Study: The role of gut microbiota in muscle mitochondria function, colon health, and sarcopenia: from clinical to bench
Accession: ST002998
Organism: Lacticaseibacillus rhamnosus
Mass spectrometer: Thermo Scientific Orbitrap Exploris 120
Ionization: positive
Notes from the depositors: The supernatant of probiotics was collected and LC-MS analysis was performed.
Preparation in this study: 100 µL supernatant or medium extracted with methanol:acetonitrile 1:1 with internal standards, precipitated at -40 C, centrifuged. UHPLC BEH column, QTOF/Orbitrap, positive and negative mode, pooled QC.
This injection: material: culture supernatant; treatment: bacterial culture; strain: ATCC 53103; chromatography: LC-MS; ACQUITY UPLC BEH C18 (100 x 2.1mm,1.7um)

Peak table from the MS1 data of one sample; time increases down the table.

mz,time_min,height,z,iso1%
1176.9,0.29,6.8e6,1,66
1044.7,0.29,6.6e6,-,-
1020.7,0.29,3.9e6,-,-
1104.8,0.29,3.5e6,1,76
1148.8,0.29,3.4e6,-,-
1062.8,0.29,3.0e6,-,-
1060.8,0.29,2.9e6,1,59
1130.8,0.29,2.7e6,-,-
1078.8,0.29,1.9e6,-,-
1107.8,0.29,1.8e6,-,-
906.7,0.29,1.0e6,-,-
614.5,0.30,7.7e6,-,-
636.9,0.30,7.4e6,-,-
635.5,0.30,6.2e6,-,-
606.4,0.30,5.7e6,-,-
636.0,0.30,5.6e6,-,-
657.5,0.30,5.5e6,-,-
615.0,0.30,5.4e6,-,-
1064.8,0.30,3.4e6,-,-
656.9,0.30,3.4e6,-,-
1108.8,0.30,2.7e6,-,-
994.8,0.30,1.9e6,-,-
1151.8,0.30,1.3e6,-,-
476.4,0.30,1.0e6,-,-
226.2,0.30,6.4e5,-,-
680.9,0.31,7.8e6,-,-
703.0,0.31,6.8e6,-,-
607.5,0.31,6.0e6,-,-
792.1,0.33,7.8e6,-,-
900.6,0.33,7.7e6,-,-
724.5,0.33,7.7e6,-,-
725.2,0.33,7.6e6,-,-
856.6,0.33,7.6e6,-,-
935.7,0.33,7.2e6,-,-
489.4,0.33,7.2e6,-,-
879.1,0.33,7.0e6,1,85
1000.7,0.33,6.7e6,-,-
511.9,0.33,6.4e6,-,-
796.5,0.33,6.0e6,-,-
791.0,0.33,5.8e6,-,-
818.6,0.33,5.4e6,-,-
769.0,0.33,5.2e6,-,-
741.5,0.33,5.1e6,1,40
723.8,0.33,4.9e6,-,-
695.1,0.33,4.9e6,-,-
746.5,0.33,4.8e6,-,-
679.8,0.33,4.5e6,-,-
887.6,0.33,4.4e6,-,-
744.5,0.33,4.2e6,1,59
841.0,0.33,4.1e6,-,-
928.6,0.33,3.8e6,-,-
931.1,0.33,3.8e6,-,-
842.5,0.33,3.7e6,-,-
699.9,0.33,3.2e6,-,-
656.5,0.33,3.0e6,-,-
671.1,0.33,3.0e6,-,-
743.9,0.33,2.9e6,-,-
540.4,0.33,2.6e6,-,-
744.9,0.33,2.6e6,-,-
857.6,0.34,7.8e6,1,50
847.5,0.34,7.8e6,-,-
709.8,0.34,7.6e6,-,-
945.2,0.34,7.6e6,1,79
901.6,0.34,7.5e6,1,74
1001.7,0.34,7.3e6,-,-
857.1,0.34,7.3e6,1,86
902.1,0.34,7.0e6,-,-
834.5,0.34,7.0e6,-,-
836.1,0.34,6.9e6,-,-
803.5,0.34,6.9e6,-,-
923.1,0.34,6.9e6,-,-
990.2,0.34,6.7e6,-,-
931.6,0.34,6.6e6,-,-
835.6,0.34,6.6e6,-,-
878.6,0.34,6.5e6,-,-
709.2,0.34,6.4e6,-,-
753.8,0.34,6.2e6,-,-
835.0,0.34,6.1e6,1,70
1091.2,0.34,5.9e6,-,-
930.6,0.34,5.9e6,-,-
710.2,0.34,5.6e6,-,-
812.5,0.34,5.6e6,-,-
739.2,0.34,5.6e6,-,-
753.5,0.34,5.4e6,-,-
814.0,0.34,5.3e6,-,-
980.2,0.34,5.2e6,-,-
1012.2,0.34,5.1e6,-,-
747.0,0.34,5.0e6,-,-
1045.7,0.34,5.0e6,-,-
754.5,0.34,4.8e6,-,-
953.2,0.34,4.3e6,-,-
821.6,0.34,4.2e6,-,-
974.7,0.34,3.9e6,-,-
714.5,0.34,3.8e6,-,-
990.7,0.34,3.8e6,-,-
865.6,0.34,3.7e6,-,-
908.6,0.34,3.5e6,-,-
910.1,0.34,3.4e6,-,-
768.2,0.34,3.4e6,-,-
788.5,0.34,3.4e6,-,-
844.1,0.34,3.2e6,-,-
715.2,0.34,3.0e6,-,-
86.9,0.34,3.0e6,-,-
886.6,0.34,2.8e6,-,-
654.4,0.34,2.4e6,-,-
596.4,0.34,2.2e6,-,-
1039.8,0.34,2.0e6,-,-
636.1,0.35,5.8e6,-,-
843.6,0.35,5.6e6,1,37
1091.8,0.35,5.5e6,-,-
891.6,0.35,3.7e6,-,-
843.0,0.35,2.3e6,-,-
767.5,0.35,1.6e6,-,-
487.8,0.37,6.2e6,-,-
445.3,0.37,5.3e6,-,-
390.7,0.37,5.0e6,-,-
401.8,0.37,4.7e6,-,-
1041.2,0.37,4.0e6,-,-
1049.7,0.37,3.6e6,-,-
1084.8,0.37,3.5e6,-,-
1062.7,0.37,3.2e6,-,-
370.7,0.37,3.1e6,-,-
467.3,0.37,3.1e6,-,-
1050.2,0.37,3.1e6,-,-
1106.8,0.37,3.1e6,-,-
1085.3,0.37,2.9e6,-,-
1006.7,0.37,2.8e6,-,-
698.6,0.37,2.6e6,-,-
1063.3,0.37,2.6e6,-,-
1032.2,0.37,2.4e6,-,-
1094.3,0.37,1.7e6,-,-
808.9,0.37,1.5e6,-,-
1151.3,0.37,1.3e6,-,-
379.7,0.38,4.1e6,-,-
1019.2,0.38,2.9e6,-,-
72.0,0.38,2.8e6,-,-
1028.2,0.38,2.8e6,-,-
76.9,0.38,2.5e6,-,-
445.8,0.38,2.2e6,-,-
348.7,0.38,1.6e6,-,-
1076.3,0.40,2.4e6,-,-
1010.2,0.40,2.3e6,-,-
1009.7,0.40,2.2e6,-,-
1075.8,0.40,2.0e6,-,-
1119.8,0.40,1.7e6,-,-
1006.2,0.41,2.4e6,-,-
998.7,0.41,2.2e6,-,-
118.0,0.42,7.5e6,-,-
1055.2,0.42,7.1e6,-,-
183.1,0.42,4.2e6,-,-
90.0,0.42,3.9e6,-,-
171.1,0.42,2.8e6,-,-
1077.3,0.43,7.3e6,-,-
1099.8,0.43,6.3e6,1,32
1099.3,0.43,6.1e6,1,58
1054.7,0.43,6.0e6,-,-
1076.8,0.43,5.5e6,1,105
1090.3,0.43,5.0e6,-,-
1063.8,0.43,4.5e6,1,57
1143.3,0.43,4.4e6,1,48
1067.7,0.43,4.4e6,-,-
1041.7,0.43,4.3e6,1,81
1112.3,0.43,4.2e6,-,-
1064.3,0.43,4.0e6,-,-
1042.3,0.43,3.8e6,-,-
1130.3,0.43,3.8e6,-,-
165.1,0.43,3.6e6,-,-
1072.8,0.43,1.9e6,-,-
223.2,0.43,1.8e6,-,-
104.1,0.44,7.3e6,-,-
1112.8,0.44,7.0e6,-,-
489.4,0.44,6.8e6,-,-
782.9,0.44,6.8e6,-,-
1121.8,0.44,5.3e6,1,54
857.0,0.44,5.2e6,-,-
1121.3,0.44,5.1e6,1,59
1134.8,0.44,5.0e6,-,-
1142.8,0.44,4.7e6,1,90
1086.3,0.44,4.4e6,-,-
774.6,0.44,4.3e6,-,-
1120.8,0.44,4.0e6,-,-
1085.8,0.44,3.8e6,1,57
1088.7,0.44,3.7e6,-,-
808.6,0.44,3.1e6,-,-
1107.8,0.44,3.1e6,-,-
1134.3,0.44,3.0e6,-,-
787.9,0.44,2.7e6,-,-
1129.8,0.44,2.6e6,-,-
1133.8,0.44,2.6e6,-,-
1072.3,0.44,2.3e6,-,-
908.6,0.45,7.8e6,-,-
791.6,0.45,6.7e6,-,-
869.6,0.45,6.5e6,-,-
858.1,0.45,6.4e6,-,-
562.4,0.45,6.2e6,-,-
797.6,0.45,6.1e6,-,-
584.4,0.45,6.0e6,-,-
841.9,0.45,5.5e6,-,-
852.6,0.45,5.2e6,-,-
886.6,0.45,5.0e6,-,-
929.6,0.45,4.8e6,-,-
885.6,0.45,4.7e6,-,-
788.9,0.45,4.5e6,-,-
864.6,0.45,4.4e6,-,-
847.6,0.45,4.3e6,-,-
848.0,0.45,4.2e6,-,-
817.9,0.45,4.0e6,-,-
1108.3,0.45,3.8e6,-,-
832.9,0.45,3.7e6,-,-
887.1,0.45,3.7e6,-,-
788.2,0.45,3.6e6,-,-
818.6,0.45,3.5e6,-,-
774.2,0.45,3.4e6,-,-
802.9,0.45,3.3e6,-,-
817.6,0.45,3.3e6,-,-
794.6,0.45,3.1e6,-,-
1165.3,0.45,3.0e6,-,-
1156.3,0.45,2.8e6,-,-
862.6,0.45,2.2e6,-,-
1151.8,0.45,2.2e6,-,-
976.2,0.46,7.9e6,-,-
826.9,0.46,7.6e6,-,-
1023.7,0.46,7.2e6,-,-
659.8,0.46,6.7e6,-,-
953.2,0.46,6.7e6,-,-
841.6,0.46,6.6e6,-,-
660.5,0.46,6.0e6,-,-
803.6,0.46,5.8e6,-,-
974.7,0.46,5.5e6,-,-
811.9,0.46,5.4e6,-,-
931.1,0.46,5.3e6,-,-
1020.2,0.46,5.3e6,-,-
918.1,0.46,5.3e6,-,-
996.2,0.46,5.1e6,-,-
995.7,0.46,5.0e6,1,100
818.2,0.46,4.9e6,-,-
841.3,0.46,4.5e6,-,-
973.7,0.46,4.5e6,-,-
835.3,0.46,4.1e6,-,-
803.9,0.46,4.0e6,-,-
789.2,0.46,4.0e6,-,-
671.1,0.46,3.6e6,-,-
865.0,0.46,3.2e6,-,-
802.6,0.46,3.1e6,-,-
793.9,0.46,2.9e6,-,-
1158.3,0.46,2.4e6,-,-
1018.2,0.46,2.4e6,-,-
566.4,0.46,2.2e6,-,-
997.7,0.47,7.9e6,-,-
703.5,0.47,7.5e6,-,-
685.8,0.47,7.3e6,-,-
102.1,0.47,7.2e6,-,-
680.1,0.47,6.3e6,1,64
797.9,0.47,6.2e6,-,-
1055.7,0.47,6.0e6,1,71
1068.2,0.47,5.8e6,-,-
975.2,0.47,5.8e6,-,-
998.2,0.47,5.8e6,-,-
679.8,0.47,5.7e6,-,-
1046.2,0.47,5.6e6,-,-
806.2,0.47,5.6e6,-,-
812.2,0.47,5.5e6,-,-
820.9,0.47,5.5e6,-,-
1019.7,0.47,5.3e6,-,-
997.2,0.47,5.3e6,-,-
856.3,0.47,5.1e6,-,-
827.3,0.47,4.9e6,-,-
797.2,0.47,4.5e6,-,-
699.8,0.47,3.9e6,-,-
1018.7,0.47,3.9e6,-,-
833.3,0.47,3.8e6,-,-
1078.3,0.47,3.6e6,-,-
1040.7,0.47,3.3e6,-,-
730.0,0.47,3.2e6,-,-
832.6,0.47,3.1e6,-,-
1017.7,0.47,2.8e6,-,-
846.9,0.47,2.4e6,-,-
700.5,0.48,7.0e6,-,-
700.8,0.48,6.2e6,-,-
715.2,0.48,6.2e6,-,-
729.9,0.48,6.1e6,-,-
798.2,0.48,5.8e6,-,-
730.5,0.48,5.1e6,-,-
686.1,0.48,4.8e6,-,-
1056.2,0.48,4.6e6,-,-
714.8,0.48,4.4e6,-,-
729.5,0.48,4.3e6,-,-
850.3,0.48,4.3e6,-,-
820.6,0.48,4.0e6,-,-
855.9,0.48,3.7e6,-,-
807.9,0.48,3.1e6,-,-
783.9,0.48,3.0e6,-,-
886.0,0.48,2.7e6,-,-
728.8,0.48,2.7e6,-,-
610.4,0.48,2.3e6,-,-
715.8,0.50,4.6e6,-,-
1114.3,0.50,3.4e6,-,-
1042.2,0.50,2.7e6,-,-
89.1,0.51,3.7e6,-,-
706.1,0.51,3.5e6,-,-
729.2,0.51,3.5e6,-,-
743.5,0.51,2.3e6,-,-
123.1,0.51,1.8e6,-,-
1063.2,0.51,1.6e6,-,-
772.9,0.51,1.3e6,-,-
753.2,0.52,6.9e6,-,-
761.8,0.52,6.8e6,-,-
866.0,0.52,6.7e6,-,-
747.2,0.52,6.5e6,-,-
628.4,0.52,6.2e6,1,24
423.3,0.52,6.2e6,-,-
851.6,0.52,5.1e6,-,-
730.2,0.52,5.1e6,-,-
1157.3,0.52,4.7e6,-,-
628.9,0.52,3.9e6,-,-
744.5,0.52,3.9e6,-,-
133.1,0.52,3.4e6,-,-
813.2,0.52,3.1e6,-,-
743.8,0.52,2.8e6,-,-
1178.8,0.52,2.8e6,-,-
1179.3,0.52,2.7e6,-,-
758.5,0.52,2.7e6,-,-
636.4,0.52,2.6e6,-,-
730.8,0.52,2.4e6,-,-
177.1,0.52,2.3e6,-,-
857.3,0.52,2.0e6,-,-
654.4,0.52,1.9e6,-,-
1064.2,0.52,1.9e6,-,-
488.3,0.52,1.9e6,-,-
613.3,0.52,1.8e6,-,-
348.7,0.52,1.7e6,-,-
645.1,0.52,1.6e6,-,-
776.5,0.53,7.8e6,-,-
851.3,0.53,7.1e6,-,-
134.1,0.53,6.9e6,-,-
768.5,0.53,6.8e6,-,-
776.9,0.53,6.4e6,-,-
865.3,0.53,6.4e6,-,-
807.6,0.53,5.7e6,-,-
767.9,0.53,5.6e6,-,-
1113.8,0.53,5.6e6,-,-
1135.8,0.53,4.8e6,-,-
261.1,0.53,4.6e6,-,-
744.8,0.53,4.4e6,-,-
509.8,0.53,4.1e6,-,-
759.2,0.53,4.0e6,-,-
842.6,0.53,3.2e6,-,-
871.3,0.53,3.1e6,-,-
881.0,0.53,3.0e6,-,-
744.2,0.53,3.0e6,-,-
798.9,0.53,2.9e6,-,-
83.1,0.53,2.6e6,-,-
895.6,0.53,2.6e6,-,-
758.2,0.53,2.2e6,-,-
866.6,0.53,2.2e6,-,-
772.2,0.53,2.2e6,-,-
637.4,0.53,2.2e6,-,-
1100.8,0.53,2.0e6,-,-
894.3,0.53,1.8e6,-,-
86.4,0.53,1.2e6,-,-
125.1,0.54,5.0e6,-,-
1156.8,0.54,4.5e6,1,90
107.1,0.54,2.0e6,-,-
328.2,0.55,7.7e6,-,-
659.4,0.55,3.4e6,-,-
671.4,0.55,2.3e6,-,-
1135.3,0.56,5.9e6,-,-
880.3,0.56,5.4e6,-,-
783.2,0.56,4.0e6,-,-
323.2,0.56,3.2e6,-,-
155.1,0.56,2.7e6,-,-
749.8,0.56,2.1e6,-,-
912.5,0.56,1.9e6,-,-
1092.8,0.56,1.6e6,-,-
367.2,0.57,7.9e6,-,-
836.9,0.57,5.2e6,-,-
131.1,0.57,5.1e6,-,-
645.4,0.57,3.3e6,-,-
866.3,0.57,3.3e6,-,-
86.1,0.57,3.2e6,-,-
365.2,0.57,2.1e6,-,-
77.2,0.57,1.9e6,-,-
867.0,0.57,1.6e6,-,-
915.6,0.57,1.5e6,-,-
384.2,0.58,7.0e6,-,-
182.1,0.58,3.0e6,-,-
423.8,0.58,3.0e6,-,-
152.1,0.58,2.6e6,-,-
169.1,0.58,2.5e6,-,-
658.4,0.58,2.2e6,-,-
715.5,0.59,7.7e6,-,-
738.0,0.59,7.4e6,-,-
704.0,0.59,5.8e6,-,-
703.0,0.59,5.5e6,-,-
895.0,0.59,4.7e6,-,-
681.5,0.59,4.6e6,-,-
680.9,0.59,4.2e6,-,-
79.6,0.59,3.4e6,-,-
773.9,0.59,3.4e6,-,-
682.0,0.59,3.3e6,-,-
